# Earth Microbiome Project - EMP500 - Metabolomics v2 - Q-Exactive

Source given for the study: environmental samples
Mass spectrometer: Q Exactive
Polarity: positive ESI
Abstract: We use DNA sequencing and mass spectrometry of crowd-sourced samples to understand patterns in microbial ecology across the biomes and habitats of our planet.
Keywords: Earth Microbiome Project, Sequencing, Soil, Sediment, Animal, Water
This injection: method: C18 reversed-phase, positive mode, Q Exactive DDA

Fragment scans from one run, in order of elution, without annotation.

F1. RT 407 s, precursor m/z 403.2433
strong (>30%): 403.243 104.992
medium (5-30%): 343.222

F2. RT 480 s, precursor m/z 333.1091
strong (>30%): 333.110 277.047
weak (<5%): 290.051 95.086 81.070

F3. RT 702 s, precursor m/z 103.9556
strong (>30%): 62.929 60.081
weak (<5%): 58.066

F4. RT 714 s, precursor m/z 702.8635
strong (>30%): 226.952 158.964 90.977
medium (5-30%): 517.877 510.383 362.927 91.865 58.924

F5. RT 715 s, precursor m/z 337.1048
strong (>30%): 64.978
medium (5-30%): 337.104 200.952
weak (<5%): 90.977

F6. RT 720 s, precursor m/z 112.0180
strong (>30%): 89.002 88.952 70.942
medium (5-30%): 106.963 98.007
weak (<5%): 88.004
